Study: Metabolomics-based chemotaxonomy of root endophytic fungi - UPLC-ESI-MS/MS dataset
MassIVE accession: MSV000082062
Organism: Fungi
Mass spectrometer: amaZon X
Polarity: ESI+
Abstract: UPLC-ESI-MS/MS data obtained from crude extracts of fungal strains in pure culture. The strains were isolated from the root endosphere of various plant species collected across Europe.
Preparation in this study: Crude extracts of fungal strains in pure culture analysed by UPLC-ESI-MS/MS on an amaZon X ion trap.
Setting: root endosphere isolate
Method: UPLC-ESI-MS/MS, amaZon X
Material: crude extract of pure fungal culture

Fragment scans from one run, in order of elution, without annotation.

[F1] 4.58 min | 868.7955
396.202:4 397.102:1 412.141:2 414.040:1 444.027:1 445.845:1 576.375:1 586.022:1 601.161:1 614.880:1 616.930:1 685.661:1 704.390:10 705.459:2 720.422:7 721.054:1 721.360:5 721.847:1 722.451:8 723.414:3 744.994:1 808.519:1 808.809:1 820.555:1 838.148:1 848.529:2 849.199:2 850.530:100 851.093:2 851.489:49 852.542:33 857.803:1 866.508:23

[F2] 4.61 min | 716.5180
292.928:14 368.962:13 371.973:16 372.147:24 374.929:11 388.039:11 390.075:57 408.230:24 427.955:23 429.987:18 443.966:100 444.963:25 446.066:19 463.775:15 528.033:13 553.728:18 570.258:26 571.403:16 579.428:14 603.897:12 644.553:11 648.462:13 654.023:13 668.695:27 673.210:22 677.975:16 678.491:24 681.167:11 696.234:46 697.184:33 698.303:92 698.507:15 699.364:35 700.315:16 704.803:13 707.803:16

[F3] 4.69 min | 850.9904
364.179:2 378.180:4 380.118:2 396.161:24 397.222:6 558.275:6 559.222:3 704.409:100 704.596:11 705.389:50 705.829:1 706.402:9

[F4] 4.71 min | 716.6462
294.039:9 378.022:11 380.178:6 390.070:8 400.303:8 416.084:10 427.933:13 436.928:8 443.974:100 444.979:14 446.096:11 460.021:12 461.916:7 472.084:7 476.741:6 529.053:8 570.140:10 572.398:7 606.959:9 630.991:6 640.603:7 651.898:8 652.493:8 663.178:7 667.366:6 670.156:11 679.039:6 696.032:20 696.711:7 697.101:15 697.349:6 698.134:6 700.006:6 701.022:6 702.899:8 711.772:7

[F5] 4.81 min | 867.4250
341.084:1 380.132:6 381.128:2 394.124:8 396.260:1 397.162:1 412.163:26 413.142:5 414.173:10 415.144:3 574.351:1 576.298:5 577.261:1 719.470:2 720.417:100 721.400:43 722.390:62 723.402:21 836.549:1 849.584:1 850.493:27 851.549:4 864.456:3

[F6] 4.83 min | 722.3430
251.059:2 338.993:1 380.165:3 381.219:1 382.249:2 396.156:4 397.191:2 398.179:3 399.182:1 412.169:7 413.089:1 414.154:29 415.228:4 416.259:3 471.460:1 542.428:2 574.308:17 575.269:6 576.307:100 577.289:30 578.277:10 701.893:2 702.362:2 703.338:1 704.415:14 705.339:4 705.699:1 720.363:15 720.504:2

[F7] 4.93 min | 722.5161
378.171:1 380.188:2 396.119:5 397.121:1 398.134:3 412.057:2 414.132:36 415.116:9 416.132:1 574.310:2 575.319:1 576.295:100 577.283:34 578.329:4 680.161:1 704.410:5 705.385:2 720.432:7

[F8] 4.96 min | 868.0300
368.150:1 378.148:31 379.137:5 396.138:8 398.182:1 412.122:3 413.056:1 414.169:24 415.174:6 576.326:9 577.291:1 703.421:2 704.524:2 705.398:2 720.390:5 721.444:3 722.410:100 722.793:1 723.405:43 724.462:5 850.498:33 851.513:11

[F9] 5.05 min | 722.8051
257.949:4 378.196:18 379.159:5 396.208:4 405.899:3 414.166:11 415.155:4 453.699:4 568.006:10 569.025:6 576.269:15 586.017:9 587.056:8 601.109:3 603.081:3 604.068:4 615.150:4 627.010:14 628.066:7 631.190:6 632.218:4 633.016:6 645.088:100 646.076:44 647.205:3 649.110:5 659.194:3 663.126:17 664.146:18 687.106:4 704.145:17 704.376:27 705.118:5 705.374:8 705.498:4 706.469:4

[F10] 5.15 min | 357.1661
115.139:3 140.053:4 146.021:4 165.022:11 209.892:1 215.020:2 216.959:3 222.053:9 229.803:2 252.804:8 257.898:35 262.867:11 265.892:1 271.021:2 279.931:63 280.964:9 296.922:1 297.906:31 298.897:4 299.119:9 317.115:8 318.835:5 325.866:12 328.085:12 333.678:12 335.737:1 336.977:24 338.010:9 338.951:100 339.932:11 351.021:2

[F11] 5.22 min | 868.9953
366.293:1 380.235:5 381.091:1 398.212:68 399.196:19 400.165:2 560.348:6 561.338:4 706.446:100 707.411:43 708.431:10 722.439:95 723.400:38 724.397:10 850.488:1 866.486:2

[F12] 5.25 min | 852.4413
366.199:2 380.177:3 381.184:1 398.200:22 399.163:4 560.294:4 561.344:3 706.445:100 706.940:2 707.384:42 708.381:8

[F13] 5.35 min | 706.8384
214.897:1 366.128:4 380.154:5 381.120:2 384.213:1 398.173:31 399.139:9 558.302:1 560.319:100 561.269:29 562.291:6 704.443:9

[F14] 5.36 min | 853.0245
367.089:1 380.236:6 398.165:24 399.169:6 560.282:4 561.272:2 706.431:100 707.428:41 708.395:9 734.459:2

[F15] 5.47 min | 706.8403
253.116:1 340.926:1 366.175:3 380.153:5 381.175:2 398.174:40 399.176:12 560.276:100 561.265:37 562.271:7 618.393:2 704.336:5

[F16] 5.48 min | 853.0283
380.185:3 398.187:23 399.172:5 426.241:1 560.347:5 561.276:2 704.451:4 705.521:1 706.479:100 707.406:48 708.435:11 850.508:5 851.483:2

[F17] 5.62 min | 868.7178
380.217:3 398.208:18 399.199:7 412.217:10 413.184:3 414.153:2 496.741:1 560.319:4 561.325:1 591.032:1 617.198:1 663.147:1 705.369:1 706.461:48 707.441:17 708.425:3 720.479:34 721.421:22 722.406:55 723.423:24 724.476:4 732.539:1 847.352:1 848.452:1 850.508:13 851.464:4 852.583:1 864.449:4 864.650:4 865.585:13 866.541:100

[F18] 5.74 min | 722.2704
309.922:2 380.135:3 381.222:1 394.198:4 395.239:3 398.152:2 412.167:25 413.207:8 414.141:2 454.266:2 462.476:1 543.333:1 560.298:2 564.148:2 574.325:57 575.324:38 576.333:11 631.337:2 650.251:2 666.553:2 668.399:1 673.367:1 674.046:1 684.389:1 686.238:3 688.389:14 689.329:5 689.522:2 690.391:3 699.459:1 702.390:7 703.291:3 704.441:24 705.326:8 705.529:2 720.454:100

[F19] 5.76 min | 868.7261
272.174:4 380.191:10 382.295:3 396.327:4 398.139:41 399.145:13 412.128:8 413.146:3 414.185:4 560.280:5 566.744:3 586.395:5 619.421:4 691.346:3 706.459:77 707.411:25 708.462:12 720.429:24 721.462:18 722.413:100 723.394:35 724.315:7 781.356:4 785.428:4 812.959:5 822.497:6 824.390:4 824.641:4 836.428:44 837.505:22 838.403:9 846.219:3 850.137:6 850.539:83 851.499:26 866.505:62

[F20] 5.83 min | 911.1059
366.152:2 380.234:8 381.167:2 398.186:29 399.211:9 460.053:1 602.255:2 602.497:2 603.272:2 639.804:1 659.253:1 688.421:7 689.405:2 704.394:4 705.393:4 706.432:2 722.445:1 748.441:100 749.497:36 750.500:13 751.515:2 764.449:85 765.464:35 766.443:12 783.117:1 806.492:1 850.542:41 851.530:25 852.491:5 861.658:1 864.960:2 868.426:2 875.000:2 881.584:2 891.045:1 908.516:1

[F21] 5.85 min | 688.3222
315.081:19 366.162:23 380.153:51 381.225:42 398.149:32 460.866:14 490.702:14 496.712:26 530.803:14 542.303:100 543.115:20 543.299:37 544.306:62 545.150:15 545.352:16 573.447:18 583.178:19 586.288:98 586.613:38 587.054:16 587.348:42 595.273:13 603.862:16 614.293:19 622.835:14 642.116:23 652.189:19 653.168:14 654.865:16 668.032:38 668.277:20 668.500:24 669.232:36 669.993:25 670.369:25 671.331:19

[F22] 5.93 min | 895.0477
366.101:1 380.137:4 398.074:4 586.383:3 587.459:1 602.328:2 602.538:1 615.073:1 629.119:1 672.434:3 672.614:1 673.341:1 706.511:7 707.494:2 718.327:1 734.464:1 748.445:100 749.439:47 750.442:13 779.147:1 812.460:1 832.118:1 834.540:6 836.412:1 838.553:2 874.174:1 875.021:2 878.555:1

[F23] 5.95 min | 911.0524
259.876:11 260.984:13 398.240:17 631.127:10 632.173:27 643.093:14 649.977:11 661.069:19 722.371:11 748.297:23 748.474:17 749.490:17 752.991:17 763.475:10 764.499:100 765.540:25 818.365:15 828.972:11 844.867:11 849.297:10 850.482:16 851.458:11 853.565:10 858.087:10 862.941:17 863.896:10 882.304:11 885.960:10 891.185:40 891.999:31 892.187:10 892.777:11 893.029:10 899.365:16 908.399:17 908.726:16

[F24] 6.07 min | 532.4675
177.042:6 241.966:17 242.945:6 243.135:6 258.043:6 261.050:20 279.039:13 294.101:7 324.004:5 337.918:6 340.111:5 360.062:6 361.070:13 378.054:22 379.124:23 380.075:6 396.089:32 397.104:16 398.095:8 414.086:16 415.135:75 416.069:10 434.190:5 442.066:8 452.157:13 460.111:26 470.079:6 478.062:28 478.238:16 479.171:14 495.653:5 496.184:76 497.204:30 514.225:100 514.879:6 515.207:22

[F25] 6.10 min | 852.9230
380.136:4 398.181:21 399.164:5 400.137:2 426.204:1 560.300:3 561.318:2 706.439:100 707.416:34 708.411:10 832.356:1 833.404:1

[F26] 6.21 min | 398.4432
119.108:22 126.070:38 128.014:12 142.053:43 145.032:31 157.021:40 157.177:24 157.834:22 158.060:16 159.039:51 159.990:21 162.865:13 165.928:15 168.945:12 171.054:18 185.008:11 197.996:11 202.084:19 208.990:37 211.028:40 225.105:11 238.960:27 245.959:21 253.069:59 254.178:15 327.105:100 328.022:14 337.116:16 339.268:22 340.272:24 342.086:15 378.993:21 380.179:47 382.121:35 383.151:64 384.146:10

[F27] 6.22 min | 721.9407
206.976:9 213.069:8 223.053:16 227.178:9 233.085:12 251.073:9 253.105:12 280.056:8 297.033:14 315.151:11 337.928:9 377.031:39 379.207:21 395.181:60 396.113:11 397.130:14 413.096:61 414.280:9 415.075:13 427.960:38 428.915:12 555.428:15 557.991:11 575.131:9 575.301:11 577.354:11 636.241:9 649.323:16 684.706:9 701.247:15 702.158:31 702.918:13 703.348:100 703.930:9 704.332:42 705.277:26

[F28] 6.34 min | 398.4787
117.045:39 120.990:11 126.084:23 128.115:13 135.054:14 144.978:18 147.073:13 156.803:12 159.039:12 189.053:13 196.998:13 202.897:20 210.973:15 251.010:13 253.066:25 268.909:12 272.147:15 295.959:11 320.814:20 321.214:10 323.990:12 325.022:13 327.035:28 328.193:27 337.137:28 345.970:14 350.022:14 367.908:19 379.085:100 379.967:30 380.132:27 381.124:14 381.273:11 382.106:30 396.133:23 396.707:12

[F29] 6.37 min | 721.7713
292.690:8 293.033:21 311.098:23 329.038:9 331.027:8 395.087:12 411.970:8 509.928:8 548.189:15 579.169:7 584.155:14 585.109:10 591.089:7 604.231:8 608.899:7 610.211:8 611.247:7 612.202:10 622.318:9 630.187:11 640.202:9 648.279:39 649.309:31 650.283:12 666.258:79 667.302:28 668.248:9 673.212:12 684.256:91 685.297:39 690.257:11 701.243:8 701.834:16 702.267:100 703.233:32 704.364:23

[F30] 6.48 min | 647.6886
387.065:2 415.068:2 462.088:1 472.102:3 490.163:2 491.075:1 500.240:10 501.251:4 502.194:1 506.204:5 507.140:1 516.207:2 528.317:3 534.157:2 541.267:2 557.279:25 558.278:9 559.258:2 575.336:7 576.217:3 583.288:3 584.291:1 585.274:20 586.293:5 601.319:14 602.316:4 603.271:100 604.266:31 605.262:6 611.288:9 612.247:3 619.310:14 620.309:4 629.284:65 630.265:23 631.301:4

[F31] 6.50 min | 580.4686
261.024:7 279.103:19 280.998:56 290.010:41 290.944:14 356.026:9 361.073:15 379.069:13 397.027:15 408.030:14 415.140:47 426.135:13 427.161:7 444.065:32 445.008:10 455.990:8 462.070:15 465.137:9 474.155:11 482.081:8 500.027:9 506.121:8 507.148:12 508.161:23 509.220:7 525.221:58 526.181:62 527.158:12 543.192:12 544.249:100 545.244:27 551.196:20 560.288:10 561.103:8 562.258:95 563.231:14

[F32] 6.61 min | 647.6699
387.091:5 411.985:7 445.169:4 462.125:6 465.041:3 467.122:3 490.147:3 500.216:7 502.193:4 506.269:5 534.239:3 557.303:18 558.292:8 575.290:7 583.245:13 584.243:9 585.240:22 586.305:3 600.226:3 601.265:23 602.161:7 603.255:100 604.252:31 605.334:4 611.236:5 612.323:4 615.222:3 616.299:3 617.286:8 619.307:9 620.447:3 627.203:16 627.979:5 629.300:56 630.288:22 631.167:4

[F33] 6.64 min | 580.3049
267.034:36 279.103:34 281.071:67 293.226:29 310.896:23 359.046:27 377.097:57 378.995:24 394.993:28 396.020:32 413.087:26 414.045:46 415.085:67 442.071:37 443.932:86 462.170:28 497.868:54 498.191:47 500.196:41 506.237:39 523.184:27 523.922:45 524.111:58 525.172:57 526.138:29 529.147:24 542.214:100 543.214:30 544.233:64 547.917:27 548.143:76 560.227:81 560.974:49 562.056:44 562.297:33 563.236:29

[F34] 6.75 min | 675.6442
415.142:2 443.104:2 490.219:3 500.251:4 501.169:3 528.299:8 529.224:5 534.220:5 556.127:6 570.248:2 585.316:23 586.005:2 586.290:11 587.260:2 603.271:11 604.337:5 611.274:3 612.302:2 613.324:20 614.277:3 629.303:15 629.487:6 630.430:7 631.330:100 632.320:28 633.378:5 639.484:8 640.365:6 647.311:22 648.431:4 655.334:2 656.300:4 657.319:82 658.304:26 658.765:3 659.255:7

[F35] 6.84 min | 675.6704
393.996:6 412.087:4 415.091:5 517.083:4 528.199:13 529.317:4 530.234:4 534.239:5 539.616:5 542.426:9 544.203:7 556.111:6 561.182:4 585.312:23 586.327:9 595.294:6 603.145:5 603.382:6 604.427:4 613.312:26 614.326:7 629.358:31 630.336:17 631.305:100 632.309:37 633.337:9 639.344:16 640.230:5 645.080:4 647.323:19 648.375:8 655.268:6 656.274:8 657.336:91 658.300:28 659.314:9

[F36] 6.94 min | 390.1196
144.010:9 147.084:9 170.015:18 171.116:11 172.935:11 184.012:14 187.924:60 190.985:10 195.995:10 199.117:13 200.019:16 201.080:11 202.991:14 211.007:14 219.039:21 221.044:18 227.145:11 243.944:9 263.988:9 288.973:21 291.068:10 292.062:16 308.053:9 309.994:9 329.053:11 342.059:23 343.996:75 345.125:22 354.021:71 355.080:15 355.986:11 362.086:44 370.037:26 371.090:18 372.082:100 373.021:42

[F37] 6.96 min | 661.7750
202.887:31 253.022:9 292.834:8 412.022:12 479.100:46 480.116:16 481.115:29 487.995:8 520.180:14 540.168:8 541.139:11 542.080:10 557.154:14 558.130:12 562.774:8 569.084:9 575.087:8 576.022:8 586.287:15 600.357:11 615.312:14 617.281:100 618.216:43 618.304:8 619.259:13 629.333:21 630.340:13 631.328:9 633.198:17 641.247:27 642.213:26 642.899:11 643.300:59 644.315:38 645.344:10 659.440:10

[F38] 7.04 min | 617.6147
181.056:7 185.092:1 209.057:15 210.047:4 213.055:1 293.101:5 293.938:4 294.135:2 296.031:9 296.997:2 321.246:2 322.020:94 323.027:11 378.960:1 391.022:1 393.121:32 394.057:6 408.470:1 409.094:13 410.002:4 413.200:2 421.028:100 421.801:2 422.067:11 458.053:1 482.334:1 515.209:1 527.055:1 534.133:2 557.112:2 571.854:1 580.144:2 589.279:2 597.221:2 599.271:4 600.265:1

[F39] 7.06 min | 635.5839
291.960:3 322.008:3 393.085:1 409.084:1 421.065:13 422.036:4 500.143:2 522.234:2 615.435:1 616.327:1 617.310:100 618.262:20

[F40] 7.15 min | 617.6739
181.048:11 182.109:2 185.090:3 197.063:2 209.018:19 210.005:2 213.071:3 292.980:2 293.290:3 294.104:7 294.860:3 296.127:6 321.217:4 322.013:94 323.026:14 392.716:4 393.095:36 393.800:3 394.113:3 405.995:3 409.070:15 421.058:100 422.087:14 504.145:5 534.127:2 553.054:2 556.226:2 561.569:3 574.144:2 580.099:2 585.112:2 597.206:2 598.172:3 599.122:3 599.396:2 600.221:3
